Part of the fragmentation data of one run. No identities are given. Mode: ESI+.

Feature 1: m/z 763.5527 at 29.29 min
strong (>30%): 393.272 536.480 626.542 627.060 637.436 638.320 678.660 695.969 726.848 728.478
medium (5-30%): 412.699 421.946 474.703 491.197 547.995 552.286 557.303 559.053 575.473 579.615 608.451 634.842 643.344 682.785 694.277 695.169 699.064 716.670 717.404 736.705

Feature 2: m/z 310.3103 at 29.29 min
strong (>30%): 114.118 127.960 142.146 156.104 170.179 228.277 240.232 254.200 268.205
medium (5-30%): 96.982 109.104 135.108 142.867 163.126 171.035 177.144 184.038 185.226 198.219 209.218 212.107 213.054 226.194 241.130 242.842 247.176 250.269 267.082 268.999 273.343 275.277
weak (<5%): 149.087 168.038 255.249 276.204

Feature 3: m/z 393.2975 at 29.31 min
strong (>30%): 149.111 281.220
medium (5-30%): 149.977 167.063 167.857 171.156 191.170 239.146 256.856 267.224 279.074 280.000 282.347 290.241 308.800 321.161 325.244 325.901 334.043 335.189 347.876 350.179 351.194 353.321 362.267
weak (<5%): 139.004 226.003 308.195 314.667 360.206

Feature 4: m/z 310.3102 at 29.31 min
strong (>30%): 128.080 142.126 226.086 228.193 254.322
medium (5-30%): 97.082 114.143 142.998 148.994 165.132 168.111 170.139 175.120 184.175 191.031 198.131 225.051 240.302 242.799 246.735 248.157 251.100 275.276
weak (<5%): 100.126

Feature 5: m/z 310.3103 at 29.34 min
strong (>30%): 142.172 156.152 226.079 228.267 240.145 254.221 268.248
medium (5-30%): 121.157 125.157 135.106 143.092 149.030 163.125 171.134 191.205 198.106 212.141 225.111 226.906 229.232 241.077 242.888 250.994 253.016 255.322 265.306 268.813 275.042
weak (<5%): 149.923 160.000 280.296

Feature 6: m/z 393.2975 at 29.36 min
strong (>30%): 281.132
medium (5-30%): 149.069 150.044 282.230
weak (<5%): 361.180

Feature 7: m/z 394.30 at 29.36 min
strong (>30%): 281.136
medium (5-30%): 256.947 282.349 312.373 327.164
weak (<5%): 309.029

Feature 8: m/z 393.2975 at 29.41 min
strong (>30%): 281.173
medium (5-30%): 149.068 150.059 167.007 282.250 324.276 350.883 393.295
weak (<5%): 275.130

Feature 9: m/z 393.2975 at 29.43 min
strong (>30%): 149.090 281.195
medium (5-30%): 149.951 168.162 280.095 282.187 324.863 352.201

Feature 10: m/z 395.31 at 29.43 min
strong (>30%): 281.073 282.214 312.386 326.249 353.047 378.403
medium (5-30%): 115.128 151.114 181.130 181.979 188.160 208.867 232.282 235.177 249.057 251.959 258.932 259.965 264.236 269.871 272.209 280.189 283.140 308.363 310.730 311.268 314.287 326.931 327.775 338.370 339.093 348.183 348.751 349.968 351.153 359.216

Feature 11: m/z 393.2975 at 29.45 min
strong (>30%): 149.129 281.137
medium (5-30%): 150.124 167.038 214.265 279.040 280.039 282.292 326.020 335.674
weak (<5%): 168.110 200.182 260.106 306.850 324.935

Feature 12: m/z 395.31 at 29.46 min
strong (>30%): 259.901 281.160 281.836 303.364
medium (5-30%): 159.192 231.867 246.213 248.951 253.132 269.117 279.196 302.260 308.262 309.041 311.209 317.009 325.004 327.120 327.831 330.160 334.157 336.127 337.070 338.945 348.031 349.861 351.112 352.318 353.327 377.391
weak (<5%): 151.167 265.203

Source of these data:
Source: Thalassiosira pseudonana
Instrument: Thermo Scientific LTQ FT Ultra
Study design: The study characterizes dissolved organic matter produced by the diatom Thalassiosira pseudonana using untargeted metabolomics. It profiles both intracellular (endo) and extracellular (exo) metabolites.
Sample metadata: method: reverse phase LC, LTQ FT Ultra, ESI positive; extract: 90:10 water:acetonitrile
Title: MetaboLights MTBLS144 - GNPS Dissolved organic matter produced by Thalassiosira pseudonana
